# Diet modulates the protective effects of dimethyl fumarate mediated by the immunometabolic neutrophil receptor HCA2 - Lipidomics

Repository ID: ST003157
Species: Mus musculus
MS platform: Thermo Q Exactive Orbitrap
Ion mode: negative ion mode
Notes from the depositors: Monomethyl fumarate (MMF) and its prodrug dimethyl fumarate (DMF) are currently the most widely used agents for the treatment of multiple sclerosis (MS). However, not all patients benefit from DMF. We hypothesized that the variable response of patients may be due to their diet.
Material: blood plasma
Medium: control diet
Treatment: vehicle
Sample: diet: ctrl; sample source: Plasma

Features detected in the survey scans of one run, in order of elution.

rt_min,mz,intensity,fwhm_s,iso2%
16.73,1057.6355,1.1e5,14,-
16.73,2096.3131,1.0e5,14,-
16.73,750.5401,1.0e5,11,-
16.73,1675.5410,1.0e5,22,-
16.73,2165.3096,1.0e5,12,-
16.73,800.6174,9.9e4,9,-
16.73,1175.6677,9.5e4,11,-
16.73,1039.6930,9.4e4,14,-
16.73,1195.7785,9.1e4,12,-
16.73,2004.2835,8.9e4,11,92
16.73,1937.2994,8.5e4,11,-
16.73,2031.3095,8.5e4,9,-
16.73,1420.5796,8.1e4,21,-
16.73,2355.2477,8.0e4,12,-
16.73,1621.5694,7.7e4,24,-
16.73,1311.6429,7.5e4,12,-
16.73,1488.5652,6.8e4,21,-
16.73,971.7061,6.7e4,11,-
16.73,1465.5588,6.3e4,19,-
16.73,2072.2697,6.2e4,9,-
16.73,1121.7658,6.1e4,24,-
16.73,1243.6527,6.1e4,21,-
16.73,2627.0403,5.7e4,9,-
16.73,1556.5564,5.0e4,18,-
16.73,509.4948,4.7e4,38,-
16.78,849.6638,4.7e5,22,41
16.78,745.6135,4.5e5,14,-
16.78,985.6390,3.3e5,14,52
16.78,1005.6221,3.2e5,17,33
16.78,1073.6086,2.3e5,15,27
16.78,1141.5976,2.1e5,17,32
16.78,708.6517,1.5e5,11,-
16.78,888.6712,1.4e5,31,-
16.78,2286.2529,1.2e5,11,79
16.78,859.5806,8.6e4,14,-
16.78,2028.3259,8.5e4,11,-
16.78,804.5902,8.4e4,11,-
16.78,1193.6121,8.3e4,14,-
16.78,1868.3098,8.0e4,9,-
16.78,1893.3588,7.6e4,9,-
16.78,1107.6807,7.5e4,12,-
16.78,1010.8290,7.4e4,16,-
16.78,1960.3378,7.3e4,12,-
16.78,2141.2588,6.9e4,9,88
16.78,1291.5844,6.6e4,11,-
16.78,1020.6408,6.3e4,14,-
16.78,2099.3043,6.3e4,16,-
16.78,650.6094,6.2e4,14,-
16.78,1004.6192,6.2e4,16,-
16.78,867.6570,6.0e4,15,-
16.78,1079.6280,6.0e4,12,-
16.78,1689.5556,5.5e4,24,-
16.78,1475.5659,5.3e4,19,-
16.78,336.8590,5.1e4,21,-
16.78,1339.5898,4.5e4,21,-
16.78,1447.6082,4.5e4,16,-
16.82,872.6783,4.0e5,33,-
16.82,1539.5664,2.3e5,22,25
16.82,1189.7654,1.4e5,16,28
16.82,1553.5845,1.4e5,21,-
16.82,1393.5626,1.3e5,19,60
16.82,1209.5842,1.2e5,17,34
16.82,1461.5488,1.2e5,21,-
16.82,1277.5709,1.1e5,17,-
16.82,771.6413,1.0e5,11,-
16.82,1027.6040,9.2e4,21,-
16.82,754.6566,8.3e4,15,-
16.82,1529.5365,7.1e4,19,-
16.82,1163.5765,6.8e4,11,-
16.82,1095.5913,6.7e4,17,-
16.85,682.6368,2.5e5,9,-
16.85,728.6423,1.2e5,9,-
16.85,1008.7414,9.2e4,25,-
16.85,1345.5579,9.0e4,19,-
16.85,778.5781,7.7e4,10,-
16.85,1034.7567,4.5e4,24,-
16.88,686.4264,1.4e5,14,-
16.88,658.3939,1.0e5,21,-
16.88,1671.3813,9.7e4,7,85
16.88,938.6301,8.3e4,10,84
16.88,996.7428,7.6e4,10,-
16.88,1807.3584,7.4e4,8,-
16.88,889.6746,6.8e4,33,-
16.88,714.4568,6.5e4,23,-
16.88,2079.3004,5.5e4,7,-
16.90,992.6654,3.8e5,10,25
16.90,900.7171,2.6e5,10,21
16.90,870.7044,1.9e5,8,-
16.90,1104.8680,1.4e5,8,29
16.90,1060.6514,1.4e5,10,-
16.90,498.7846,1.0e5,10,-
16.90,910.6097,9.8e4,8,-
16.90,1128.6397,9.3e4,10,-
16.90,955.6071,9.3e4,7,-
16.90,1875.3421,8.5e4,7,-
16.90,512.7999,7.7e4,10,-
16.90,500.7851,7.6e4,10,-
16.90,1943.3233,7.1e4,7,-
16.90,974.5874,7.1e4,10,-
16.90,978.5979,7.0e4,8,-
16.90,1739.3654,6.9e4,8,-
16.90,352.8537,6.5e4,10,-
16.90,2012.3207,5.8e4,8,-
16.90,826.5641,5.4e4,39,-
16.90,1007.7347,4.7e4,7,-
16.93,852.6128,1.6e5,10,-
16.93,920.6018,9.1e4,12,-
16.93,988.5883,6.9e4,10,-
16.93,888.7161,6.3e4,10,-
16.93,1196.6288,6.2e4,8,-
16.93,1056.5783,5.8e4,7,-
16.93,933.7156,5.3e4,8,-
16.93,970.6694,4.5e4,8,-
16.93,842.7119,4.4e4,8,-
16.96,1171.7829,1.8e5,12,29
16.96,984.7441,1.1e5,18,34
16.96,1029.7643,6.0e4,15,-
16.96,1010.7608,5.6e4,19,-
16.99,694.6377,7.2e5,9,11
16.99,646.6162,5.2e5,11,-
16.99,648.6320,4.3e5,9,-
16.99,682.5934,2.5e5,11,-
16.99,709.6122,2.3e5,11,-
16.99,684.6111,1.9e5,9,-
16.99,711.6285,1.7e5,9,-
16.99,686.6071,6.7e4,9,-
17.01,938.6909,3.1e5,17,23
17.01,1006.6785,7.6e4,18,-
17.01,1074.6681,4.9e4,11,-
17.05,976.7418,7.9e4,9,-
17.07,1147.7856,1.6e5,11,33
17.07,780.5963,1.6e5,10,24
17.10,998.7645,1.2e5,10,-
17.10,1066.7518,4.3e4,10,-
17.12,1002.7585,5.0e4,16,29
17.14,668.6244,5.8e5,8,9
17.14,622.6181,3.9e5,10,9
17.14,685.6148,2.1e5,11,-
17.14,658.5955,1.7e5,10,33
17.18,706.6400,2.6e5,10,-
17.18,660.6339,1.5e5,10,-
17.18,810.6429,1.4e5,20,-
17.18,696.6110,9.8e4,10,-
17.18,723.6308,8.7e4,10,-
17.21,844.6476,5.9e4,21,-
17.21,772.6260,4.0e4,14,-
17.23,952.7431,6.6e4,12,-
17.26,1118.6538,4.4e4,14,-
17.29,555.4798,1.1e5,9,-
17.29,756.5928,9.4e4,9,-
17.29,982.6767,8.8e4,17,20
17.29,863.7157,5.3e4,14,-
17.29,974.7631,4.2e4,10,-
17.29,1324.6814,4.0e4,10,-
17.31,914.6895,4.5e5,17,20
17.31,729.6387,3.9e5,10,14
17.31,677.5534,3.9e5,9,14
17.31,1052.7321,1.7e5,10,-
17.31,780.6354,8.9e4,10,-
17.31,1120.7196,8.1e4,10,-
17.31,858.7111,7.1e4,7,-
17.31,1188.7061,6.9e4,12,-
17.31,1050.6655,6.7e4,15,-
17.31,756.6753,6.5e4,10,-
17.31,828.5458,5.8e4,9,99
17.31,822.6413,4.4e4,9,-
17.31,1392.6679,4.3e4,7,-
17.31,960.8295,4.0e4,9,-
17.34,1010.7625,3.1e5,15,-
17.34,794.5967,1.1e5,9,-
17.34,724.6497,9.9e4,10,-
17.34,1256.6925,6.4e4,9,-
17.34,978.7582,5.2e4,15,-
17.34,726.6632,4.8e4,9,-
17.34,1084.7752,4.7e4,15,-
17.34,894.6625,4.0e4,10,-
17.38,798.5192,1.4e5,12,34
17.38,796.5217,1.2e5,12,-
17.38,1078.7495,8.3e4,13,-
17.38,762.5292,7.8e4,12,-
17.38,928.7996,6.1e4,8,-
17.38,762.5607,6.1e4,10,76
17.38,749.6121,5.0e4,10,-
17.38,716.5415,4.9e4,8,-
17.38,1146.7372,4.5e4,13,-
17.38,714.5435,4.3e4,10,-
17.41,779.5399,1.3e5,10,-
17.41,769.5109,8.7e4,10,37
17.41,738.6656,6.8e4,12,-
17.41,1072.7627,5.0e4,12,-
17.41,664.6287,4.9e4,17,-
17.41,858.6440,4.8e4,8,-
17.46,1009.6882,1.5e5,17,19
17.46,1077.6761,1.1e5,17,20
17.46,1146.6659,5.2e4,17,-
17.46,1028.7776,4.3e4,9,-
17.48,941.7002,2.6e5,17,18
17.48,813.6899,9.5e4,15,-
17.48,1214.6532,5.2e4,21,-
17.51,836.6593,6.5e4,10,-
17.51,696.6547,5.1e4,15,-
17.53,870.7097,2.8e5,11,18
17.53,824.7037,1.0e5,11,16
17.53,784.6271,7.4e4,19,-
17.56,1191.7883,6.8e4,20,26
17.60,1028.7361,1.4e5,12,27
17.60,812.6600,1.2e5,12,-
17.60,1096.7234,7.5e4,10,18
17.60,1164.7114,6.7e4,10,23
17.60,1232.6968,4.8e4,10,-
17.63,986.7651,5.5e5,14,-
17.63,1123.7890,1.7e5,21,27
17.63,678.6459,1.7e5,10,-
17.63,1054.7506,1.2e5,12,-
17.63,1122.7371,5.4e4,14,-
17.63,668.6172,4.7e4,9,-
17.63,1060.7792,4.5e4,16,-
17.63,632.6397,4.0e4,9,-
17.66,900.7127,9.2e4,29,-
17.66,1190.7246,4.2e4,12,-
17.68,834.6453,9.2e4,10,-
17.68,1048.7672,8.0e4,15,29
17.68,1036.7793,7.6e4,33,-
17.71,760.6280,4.3e4,12,-
17.74,652.6301,9.7e4,11,-
17.74,1149.8050,8.6e4,24,30
17.74,720.6566,8.0e4,11,-
17.74,845.6536,6.9e4,9,-
17.74,674.6504,4.9e4,9,-
17.74,982.8003,4.7e4,9,-
17.74,669.6205,4.4e4,9,-
17.77,682.6408,5.1e5,9,11
17.77,636.6348,3.3e5,11,11
17.77,786.6441,2.9e5,17,17
17.77,672.6121,1.8e5,9,35
17.77,699.6310,1.7e5,9,-
17.77,854.6325,6.5e4,16,-
17.77,1028.7799,4.0e4,15,-
17.81,936.7491,7.9e4,12,-
17.83,848.6802,5.1e4,21,-
17.86,736.6868,6.8e4,11,-
17.86,782.6932,4.4e4,9,-
17.88,1024.7657,4.8e4,17,-
17.88,904.6447,4.5e4,11,-
17.91,680.6592,1.9e5,11,15
17.91,836.6574,1.9e5,11,21
17.91,963.7664,6.7e4,17,-
17.93,762.6250,2.9e5,11,12
17.93,808.6153,2.0e5,12,-
17.93,1344.2740,1.9e5,6,40
17.93,738.6639,1.9e5,11,16
17.93,708.6527,1.8e5,11,-
17.93,726.6648,1.8e5,11,10
17.93,776.5442,1.7e5,12,-
17.93,874.6939,1.7e5,22,19
17.93,1334.2452,1.7e5,6,82
17.93,942.8138,1.4e5,11,31
17.93,776.5758,1.3e5,11,77
17.93,728.5584,9.6e4,11,102
17.93,771.6643,6.9e4,11,36
17.93,1351.1777,5.7e4,6,-
17.93,392.3907,5.0e4,8,-
17.96,793.5544,3.2e5,8,18
17.96,810.5368,2.8e5,11,101
17.96,783.5259,2.0e5,11,31
17.96,716.6358,6.5e4,15,-
17.96,802.8185,5.6e4,20,-
17.96,537.5279,4.2e4,108,-
17.96,992.6960,4.0e4,11,-
18.00,1004.7717,1.9e5,9,27
18.00,924.7104,1.4e5,18,21
18.00,1072.7597,5.4e4,7,-
18.02,710.6688,7.7e4,16,-
18.02,756.6753,4.0e4,14,-
18.05,887.7284,1.1e5,18,16
18.05,884.7236,1.1e5,11,-
18.05,1030.7901,4.9e4,12,-
18.05,974.7632,4.8e4,9,77
18.08,859.6726,1.4e5,9,18
18.08,812.6590,1.3e5,11,14
18.11,890.6913,9.2e4,20,16
18.14,885.6894,4.4e4,11,-
18.17,916.7081,1.2e5,22,17
18.17,980.7767,9.3e4,14,24
18.22,1080.7682,1.5e5,13,-
18.22,1148.7564,8.3e4,13,-
18.22,1216.7426,6.5e4,13,-
18.22,1284.7312,4.9e4,13,-
18.22,1352.7177,4.4e4,13,-
18.22,984.6987,4.0e4,15,-
18.30,1038.7953,1.3e5,16,-
18.33,696.6555,7.2e5,9,12
18.33,650.6497,4.2e5,9,9
18.33,686.6269,2.4e5,9,33
18.33,713.6459,2.1e5,9,-
18.33,868.7454,1.3e5,11,-
18.33,666.6453,8.7e4,9,-
18.41,862.6144,7.2e4,14,25
18.41,879.6044,4.0e4,12,-
18.44,1151.8202,1.1e5,14,26
18.44,740.6818,9.4e4,14,-
18.44,694.6753,9.3e4,14,-
18.47,725.6453,2.9e5,11,11
18.47,1011.8183,7.6e4,18,-
18.47,1328.7139,5.8e4,11,44
18.47,724.6860,5.7e4,11,-
18.47,1396.7010,5.3e4,11,49
18.47,985.8016,4.0e4,16,-
18.51,662.6491,4.8e5,11,11
18.51,1014.7942,4.0e5,16,-
18.51,698.6261,3.0e5,11,36
18.51,1056.7662,2.1e5,11,33
18.51,1124.7537,1.1e5,11,39
18.51,938.7611,9.6e4,11,-
18.51,1192.7405,9.1e4,11,34
18.51,1082.7804,8.9e4,16,32
18.51,1260.7270,7.2e4,11,41
18.51,1150.7687,5.0e4,16,-
18.51,1218.7541,4.4e4,18,-
18.54,1040.8086,8.2e4,29,-
18.54,844.7455,6.3e4,8,-
18.57,1010.7165,5.9e4,10,-
18.64,743.6042,1.1e5,10,-
18.64,679.5721,4.0e4,10,-
18.67,964.7805,1.6e5,18,-
18.71,991.7972,1.2e5,28,-
18.77,814.6751,5.4e4,16,-
18.81,873.6863,5.8e4,12,-
18.81,1032.8105,4.9e4,12,47
18.85,680.6605,1.7e5,11,-
18.85,710.6714,6.1e4,12,-
18.85,505.5018,5.1e4,10,-
18.85,1036.7319,4.7e4,10,-
18.90,966.7894,4.9e4,23,-
18.90,1200.8847,4.4e4,21,-
18.94,738.7032,9.8e4,10,-
18.94,784.7093,4.7e4,13,-
18.98,722.6722,1.5e5,12,14
18.98,676.6660,7.8e4,12,-
18.98,712.6439,5.0e4,10,-
18.98,1008.8079,4.2e4,15,-
19.02,648.3679,1.2e5,77,37
19.02,1108.7969,5.9e4,19,-
19.02,731.6033,5.6e4,8,-
19.02,659.3998,4.8e4,65,-
19.06,1040.8109,2.5e5,13,-
19.09,887.7027,1.1e5,11,25
19.09,902.7269,5.1e4,27,-
19.09,1132.8033,5.0e4,90,-
19.12,792.8640,3.8e5,92,-
19.12,860.8519,2.5e5,88,-
19.12,928.8399,2.0e5,68,-
19.12,782.8354,1.3e5,121,-
19.12,850.8231,9.8e4,95,-
19.12,918.8114,8.9e4,91,34
19.12,698.8766,7.4e4,134,-
19.12,796.8509,7.2e4,84,-
19.12,725.8804,6.0e4,95,-
19.12,1000.8145,5.2e4,77,34
19.12,1012.7295,5.1e4,11,-
19.12,700.9150,4.6e4,134,-
19.12,784.8330,4.6e4,97,-
19.12,1054.7851,4.5e4,91,-
19.12,809.8547,4.4e4,120,-
19.12,956.8717,4.3e4,71,-
19.17,942.8553,1.4e5,68,-
19.17,1176.8836,1.2e5,19,29
19.17,986.7993,5.9e4,92,-
19.17,864.8390,5.8e4,119,-
19.21,1064.8154,7.8e4,119,-
19.21,1078.8316,5.9e4,91,-
19.21,741.8671,5.4e4,135,-
19.21,1110.8108,4.7e4,24,-
19.21,902.8409,4.1e4,68,-
19.25,1016.8096,3.4e5,16,-
19.25,1042.8242,1.8e5,24,-
19.25,1084.7959,8.6e4,16,-
19.25,966.7900,8.3e4,13,-
19.25,728.8629,7.5e4,123,-
19.25,820.8954,5.9e4,85,-
19.25,793.8691,5.5e4,88,-
19.25,932.8275,5.5e4,101,-
19.25,834.8530,5.1e4,121,-
19.25,1152.7852,4.7e4,27,-
19.25,861.8573,4.5e4,63,-
19.25,1220.7699,4.5e4,16,-
19.25,918.7199,4.3e4,25,-
19.30,768.7117,5.8e4,13,-
19.30,722.7055,4.8e4,14,-
19.30,830.8436,4.3e4,87,-
19.34,408.9072,4.8e4,75,-
19.39,999.7243,2.3e5,11,29
19.39,666.8433,9.3e4,67,-
19.39,992.8100,9.3e4,16,-
19.39,598.8553,9.3e4,70,14
19.39,394.8914,8.9e4,55,-
19.39,612.8709,6.7e4,70,-
19.39,1013.8281,5.9e4,22,27
19.39,530.8670,5.1e4,91,-
19.43,646.8594,1.9e5,96,-
